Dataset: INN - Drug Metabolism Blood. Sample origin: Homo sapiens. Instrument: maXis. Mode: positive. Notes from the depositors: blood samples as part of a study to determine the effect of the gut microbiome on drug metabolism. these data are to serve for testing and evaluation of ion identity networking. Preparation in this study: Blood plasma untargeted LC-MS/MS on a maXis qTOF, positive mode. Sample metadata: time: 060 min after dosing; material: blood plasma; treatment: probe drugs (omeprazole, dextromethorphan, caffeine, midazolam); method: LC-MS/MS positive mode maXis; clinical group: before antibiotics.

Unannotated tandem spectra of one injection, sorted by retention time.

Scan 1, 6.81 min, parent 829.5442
184.074  25
305.981  11
623.508  12
624.519  10
645.481  42
646.490  36
769.474  57
770.481  16
771.514  11
829.556  100

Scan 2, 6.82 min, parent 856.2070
257.852  26
283.057  26
373.096  23
447.120  32
505.126  29
609.338  22
795.482  25
796.503  21
854.559  37
856.209  100

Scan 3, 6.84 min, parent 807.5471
146.980  3
184.073  100
185.076  6
262.255  2
621.488  3
745.468  3
804.552  12
805.555  6

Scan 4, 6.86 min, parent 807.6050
86.096  2
184.073  100
185.077  2
599.499  2
621.483  3
622.476  2
745.476  2
804.549  10
805.554  3

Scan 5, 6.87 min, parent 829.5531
146.981  16
184.074  31
441.231  10
623.494  14
645.492  42
646.491  25
647.492  13
769.478  76
770.484  23
829.549  100

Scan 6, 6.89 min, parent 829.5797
146.983  16
165.049  11
184.073  59
623.502  14
624.506  22
645.492  59
646.496  62
769.470  100
770.454  16
826.493  11

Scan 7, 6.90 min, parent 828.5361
324.808  13
439.714  12
623.509  18
645.491  100
646.485  16
769.482  64
770.479  42
771.487  15
825.476  12
825.976  14

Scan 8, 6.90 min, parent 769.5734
203.177  14
287.131  7
342.311  11
543.013  9
592.846  7
627.481  8
627.535  100
628.534  48
629.552  14
717.758  7

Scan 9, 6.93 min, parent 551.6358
82.943  14
218.855  14
218.917  16
284.296  11
290.991  15
317.865  16
358.773  12
468.135  11
509.168  15
551.634  100

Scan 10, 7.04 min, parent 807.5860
83.020  2
184.073  100
185.074  6
623.483  3
745.495  7
804.558  12
805.555  9
807.574  18

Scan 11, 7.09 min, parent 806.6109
146.986  3
184.073  100
185.066  3
343.832  2
621.485  4
745.471  6
804.555  11

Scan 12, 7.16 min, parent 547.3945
175.035  23
198.857  19
225.926  23
260.126  26
275.140  23
299.353  27
305.137  100
326.869  21
544.470  25
545.395  30

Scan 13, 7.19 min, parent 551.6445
80.949  8
206.894  9
216.921  14
235.784  10
244.943  8
258.889  8
296.910  8
298.350  7
383.194  8
551.636  100

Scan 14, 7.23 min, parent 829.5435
181.992  15
184.076  20
403.876  16
445.813  15
535.952  16
645.482  22
646.486  62
769.475  100
770.474  40
829.545  65

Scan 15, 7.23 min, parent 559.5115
101.070  9
107.966  14
164.912  13
175.035  11
176.039  9
200.953  10
216.926  17
226.951  9
249.160  11
559.520  100

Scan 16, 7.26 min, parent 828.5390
211.089  17
284.907  16
432.980  18
492.796  15
645.491  87
646.490  57
660.617  16
769.470  100
770.482  39
825.574  20

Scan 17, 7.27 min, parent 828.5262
86.094  25
146.983  23
165.122  22
184.072  30
623.503  27
645.368  24
645.492  91
646.490  100
769.484  58
771.470  29

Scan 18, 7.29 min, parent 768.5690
140.900  13
206.891  14
324.293  13
341.303  27
436.943  13
463.688  14
484.033  15
627.528  100
628.541  41
629.543  18

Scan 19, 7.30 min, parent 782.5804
86.095  4
106.967  4
184.072  100
185.078  8
206.890  3
216.922  7
442.809  4
779.529  5
780.560  8
782.570  36

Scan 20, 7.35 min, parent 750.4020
109.101  12
299.025  16
388.808  13
396.817  12
637.278  18
709.384  100
710.376  26
711.381  38
712.377  19
748.530  30

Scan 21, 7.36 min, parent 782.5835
124.999  8
152.956  3
184.073  100
184.882  3
185.081  5
294.885  4
362.923  3
720.461  3
778.529  4
779.544  4

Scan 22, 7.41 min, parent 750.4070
120.966  13
184.071  19
184.887  16
487.183  11
693.362  23
709.377  100
710.391  30
711.380  34
712.375  23
748.540  20

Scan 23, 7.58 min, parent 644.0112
256.270  11
260.888  9
264.092  14
273.791  8
314.915  11
354.786  8
365.828  7
608.841  10
611.214  7
644.007  100

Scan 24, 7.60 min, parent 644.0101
177.024  9
248.965  7
270.908  6
328.758  11
348.856  6
507.295  9
550.208  6
571.222  11
571.681  8
644.016  100
